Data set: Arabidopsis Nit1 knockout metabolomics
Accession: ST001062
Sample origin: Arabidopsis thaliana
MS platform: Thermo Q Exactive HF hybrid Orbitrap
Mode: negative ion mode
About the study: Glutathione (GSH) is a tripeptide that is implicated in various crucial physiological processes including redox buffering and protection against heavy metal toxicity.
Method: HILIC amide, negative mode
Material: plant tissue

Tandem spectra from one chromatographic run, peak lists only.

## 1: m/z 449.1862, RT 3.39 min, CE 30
Peak m/z | 62.984 | 61.987
abundance | 213 | 9999

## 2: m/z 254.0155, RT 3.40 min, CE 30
Peak m/z | 161.913 | 115.920 | 61.987
abundance | 870 | 238 | 9999

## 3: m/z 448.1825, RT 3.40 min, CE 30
Peak m/z | 61.987
abundance | 9999

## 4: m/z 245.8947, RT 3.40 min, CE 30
Peak m/z | 245.895 | 199.901 | 61.987
abundance | 5082 | 4206 | 9999

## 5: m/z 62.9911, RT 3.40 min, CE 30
Peak m/z | 62.991 | 62.984
abundance | 3022 | 9999

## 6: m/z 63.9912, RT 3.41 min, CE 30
Peak m/z | 63.991
abundance | 9999

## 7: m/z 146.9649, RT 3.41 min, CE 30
Peak m/z | 61.987
abundance | 9999

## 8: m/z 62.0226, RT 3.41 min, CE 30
Peak m/z | 61.987
abundance | 9999

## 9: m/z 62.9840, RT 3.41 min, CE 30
Peak m/z | 62.991 | 62.984
abundance | 3025 | 9999

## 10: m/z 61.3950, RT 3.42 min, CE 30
Peak m/z | 61.852 | 61.580 | 61.421 | 61.395
abundance | 9999 | 1778 | 767 | 6220

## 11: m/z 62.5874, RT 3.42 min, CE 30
Peak m/z | 62.991 | 62.984 | 61.987
abundance | 75 | 254 | 9999

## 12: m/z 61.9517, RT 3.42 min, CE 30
Peak m/z | 61.987
abundance | 9999

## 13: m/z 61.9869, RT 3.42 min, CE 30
Peak m/z | 61.987
abundance | 9999

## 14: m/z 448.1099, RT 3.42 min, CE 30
Peak m/z | 61.987
abundance | 9999

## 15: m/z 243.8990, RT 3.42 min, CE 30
Peak m/z | 243.899 | 197.906 | 151.912 | 61.987
abundance | 4174 | 4350 | 247 | 9999

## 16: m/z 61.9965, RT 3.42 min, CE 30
Peak m/z | 61.987
abundance | 9999

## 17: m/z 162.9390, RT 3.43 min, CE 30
Peak m/z | 116.920 | 61.987
abundance | 559 | 9999

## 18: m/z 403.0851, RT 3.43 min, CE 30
Peak m/z | 61.987
abundance | 9999

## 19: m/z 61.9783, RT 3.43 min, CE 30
Peak m/z | 61.987
abundance | 9999

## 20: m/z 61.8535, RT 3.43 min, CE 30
Peak m/z | 61.987
abundance | 9999

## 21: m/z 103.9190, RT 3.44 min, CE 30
Peak m/z | 103.919 | 103.899
abundance | 9999 | 68

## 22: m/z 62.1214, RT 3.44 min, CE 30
Peak m/z | 61.987
abundance | 9999

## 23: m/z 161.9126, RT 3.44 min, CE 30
Peak m/z | 161.913 | 115.920 | 61.987
abundance | 2715 | 9999 | 447

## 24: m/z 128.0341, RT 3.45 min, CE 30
Peak m/z | 128.034 | 94.024 | 82.028 | 55.952
abundance | 9999 | 100 | 191 | 96

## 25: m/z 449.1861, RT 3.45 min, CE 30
Peak m/z | 61.987
abundance | 9999

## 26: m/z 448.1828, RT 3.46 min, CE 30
Peak m/z | 61.987
abundance | 9999

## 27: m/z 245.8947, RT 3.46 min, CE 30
Peak m/z | 245.895 | 199.901 | 61.987
abundance | 5156 | 4455 | 9999

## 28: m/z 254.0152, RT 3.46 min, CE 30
Peak m/z | 161.913 | 61.987
abundance | 444 | 9999

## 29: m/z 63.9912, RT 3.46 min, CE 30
Peak m/z | 63.991
abundance | 9999

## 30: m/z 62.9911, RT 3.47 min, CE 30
Peak m/z | 62.991 | 62.984
abundance | 2968 | 9999

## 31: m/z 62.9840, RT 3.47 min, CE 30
Peak m/z | 62.991 | 62.984
abundance | 3144 | 9999

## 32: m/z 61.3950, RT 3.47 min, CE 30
Peak m/z | 61.853 | 61.578 | 61.396 | 61.393
abundance | 9999 | 2480 | 5463 | 2027

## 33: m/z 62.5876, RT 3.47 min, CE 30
Peak m/z | 62.991 | 62.984 | 61.987
abundance | 82 | 277 | 9999

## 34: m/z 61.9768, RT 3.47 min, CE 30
Peak m/z | 61.987
abundance | 9999

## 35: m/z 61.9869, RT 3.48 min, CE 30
Peak m/z | 61.987
abundance | 9999

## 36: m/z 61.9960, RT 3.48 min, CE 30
Peak m/z | 61.987
abundance | 9999

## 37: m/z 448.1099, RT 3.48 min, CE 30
Peak m/z | 61.987
abundance | 9999

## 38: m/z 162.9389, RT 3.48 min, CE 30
Peak m/z | 116.920 | 61.987
abundance | 543 | 9999

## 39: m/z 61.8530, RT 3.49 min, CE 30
Peak m/z | 61.987
abundance | 9999

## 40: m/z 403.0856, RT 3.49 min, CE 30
Peak m/z | 61.987
abundance | 9999

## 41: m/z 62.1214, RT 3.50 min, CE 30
Peak m/z | 61.987
abundance | 9999

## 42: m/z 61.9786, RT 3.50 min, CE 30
Peak m/z | 61.987
abundance | 9999

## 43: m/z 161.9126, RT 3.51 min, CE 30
Peak m/z | 161.913 | 115.920 | 61.987
abundance | 3010 | 9999 | 414

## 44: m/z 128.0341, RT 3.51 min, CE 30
Peak m/z | 128.034 | 84.043 | 82.029 | 81.993 | 57.036
abundance | 9999 | 92 | 123 | 83 | 84

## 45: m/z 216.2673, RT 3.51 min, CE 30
Peak m/z | 209.094 | 198.039 | 188.893 | 124.890 | 110.051 | 99.003
abundance | 5580 | 5873 | 9999 | 8564 | 5327 | 5122

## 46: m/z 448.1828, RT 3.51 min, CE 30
Peak m/z | 61.987
abundance | 9999

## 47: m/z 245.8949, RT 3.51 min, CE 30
Peak m/z | 245.895 | 199.901 | 61.987
abundance | 4716 | 4650 | 9999

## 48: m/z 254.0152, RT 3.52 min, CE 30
Peak m/z | 161.913 | 61.987
abundance | 278 | 9999

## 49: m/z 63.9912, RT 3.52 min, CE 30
Peak m/z | 63.991
abundance | 9999

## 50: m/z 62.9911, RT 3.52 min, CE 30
Peak m/z | 62.991 | 62.984
abundance | 3200 | 9999

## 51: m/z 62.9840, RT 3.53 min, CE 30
Peak m/z | 62.991 | 62.984
abundance | 3132 | 9999

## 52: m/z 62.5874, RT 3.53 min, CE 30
Peak m/z | 62.991 | 62.984 | 61.987
abundance | 84 | 285 | 9999

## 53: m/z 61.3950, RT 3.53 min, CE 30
Peak m/z | 61.853 | 61.590 | 61.397 | 61.393
abundance | 9999 | 1778 | 3715 | 5527

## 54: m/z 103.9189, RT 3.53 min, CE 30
Peak m/z | 103.919
abundance | 9999

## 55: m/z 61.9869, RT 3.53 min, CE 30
Peak m/z | 61.987
abundance | 9999

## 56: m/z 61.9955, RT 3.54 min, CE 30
Peak m/z | 61.987
abundance | 9999

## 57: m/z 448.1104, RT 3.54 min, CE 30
Peak m/z | 61.987
abundance | 9999

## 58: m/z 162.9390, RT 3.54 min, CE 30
Peak m/z | 116.920 | 61.987
abundance | 538 | 9999

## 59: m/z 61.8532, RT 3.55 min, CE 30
Peak m/z | 61.987
abundance | 9999

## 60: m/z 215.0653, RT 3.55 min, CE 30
Peak m/z | 186.897 | 171.101 | 168.886 | 122.893 | 104.919 | 71.065 | 61.987 | 59.012
abundance | 9999 | 748 | 1318 | 7387 | 640 | 471 | 2462 | 923

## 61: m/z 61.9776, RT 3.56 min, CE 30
Peak m/z | 61.987
abundance | 9999

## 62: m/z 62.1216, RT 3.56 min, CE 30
Peak m/z | 61.987
abundance | 9999

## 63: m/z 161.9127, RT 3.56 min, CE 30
Peak m/z | 161.913 | 115.920 | 61.987
abundance | 2793 | 9999 | 363

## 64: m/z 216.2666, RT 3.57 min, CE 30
Peak m/z | 188.895 | 95.864 | 61.223 | 60.353 | 56.182
abundance | 9999 | 5624 | 6855 | 5307 | 5991

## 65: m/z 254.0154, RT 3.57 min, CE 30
Peak m/z | 161.913 | 61.987
abundance | 260 | 9999

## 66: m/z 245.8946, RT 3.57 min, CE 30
Peak m/z | 245.895 | 199.901 | 153.908 | 61.987
abundance | 3598 | 3747 | 216 | 9999

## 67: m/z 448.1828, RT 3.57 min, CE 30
Peak m/z | 61.987
abundance | 9999

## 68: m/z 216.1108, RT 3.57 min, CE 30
Peak m/z | 188.894 | 145.905 | 136.131 | 124.890 | 85.894 | 79.081
abundance | 8938 | 7291 | 6284 | 9999 | 6378 | 5952

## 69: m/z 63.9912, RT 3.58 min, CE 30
Peak m/z | 63.991
abundance | 9999

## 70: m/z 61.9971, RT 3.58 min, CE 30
Peak m/z | 61.987
abundance | 9999

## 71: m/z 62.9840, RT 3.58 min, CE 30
Peak m/z | 62.991 | 62.984
abundance | 3130 | 9999

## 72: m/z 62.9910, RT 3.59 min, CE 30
Peak m/z | 62.991 | 62.984
abundance | 3086 | 9999

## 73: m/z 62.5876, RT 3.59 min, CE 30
Peak m/z | 62.991 | 62.984 | 61.987
abundance | 79 | 271 | 9999

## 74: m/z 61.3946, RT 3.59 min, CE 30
Peak m/z | 61.855 | 61.851 | 61.579 | 61.420 | 61.395
abundance | 3877 | 4152 | 2279 | 1797 | 9999

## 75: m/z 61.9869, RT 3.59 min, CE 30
Peak m/z | 61.987
abundance | 9999

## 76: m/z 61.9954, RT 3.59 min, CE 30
Peak m/z | 61.987
abundance | 9999

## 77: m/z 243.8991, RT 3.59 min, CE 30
Peak m/z | 243.899 | 197.906 | 151.913 | 61.987
abundance | 3984 | 4238 | 246 | 9999

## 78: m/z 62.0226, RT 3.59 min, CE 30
Peak m/z | 61.987
abundance | 9999

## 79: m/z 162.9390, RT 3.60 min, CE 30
Peak m/z | 116.920 | 61.987
abundance | 608 | 9999

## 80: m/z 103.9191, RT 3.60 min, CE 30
Peak m/z | 103.919 | 89.937
abundance | 9999 | 51

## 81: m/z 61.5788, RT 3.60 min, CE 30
Peak m/z | 61.987
abundance | 9999

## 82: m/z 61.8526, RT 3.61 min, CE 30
Peak m/z | 61.987
abundance | 9999

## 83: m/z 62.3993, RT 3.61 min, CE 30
Peak m/z | 61.987
abundance | 9999

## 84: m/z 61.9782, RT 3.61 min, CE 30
Peak m/z | 61.987
abundance | 9999

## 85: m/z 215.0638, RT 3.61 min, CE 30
Peak m/z | 186.897 | 168.886 | 122.893 | 104.919 | 61.987
abundance | 7563 | 2195 | 9999 | 649 | 2138

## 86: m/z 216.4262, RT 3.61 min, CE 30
Peak m/z | 213.153 | 188.894 | 174.948 | 171.022 | 124.890 | 123.017 | 56.921 | 51.972
abundance | 1689 | 9999 | 1836 | 1634 | 2800 | 1544 | 1512 | 1488

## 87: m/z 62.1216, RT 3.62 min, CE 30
Peak m/z | 61.987
abundance | 9999

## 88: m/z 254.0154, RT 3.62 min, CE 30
Peak m/z | 61.987
abundance | 9999

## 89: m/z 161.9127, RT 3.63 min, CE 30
Peak m/z | 161.913 | 115.920 | 61.987
abundance | 2863 | 9999 | 315

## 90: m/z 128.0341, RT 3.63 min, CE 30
Peak m/z | 128.034 | 119.029 | 82.028 | 59.901
abundance | 9999 | 96 | 169 | 87

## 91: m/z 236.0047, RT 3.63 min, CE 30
Peak m/z | 173.008 | 142.998 | 61.987
abundance | 424 | 468 | 9999
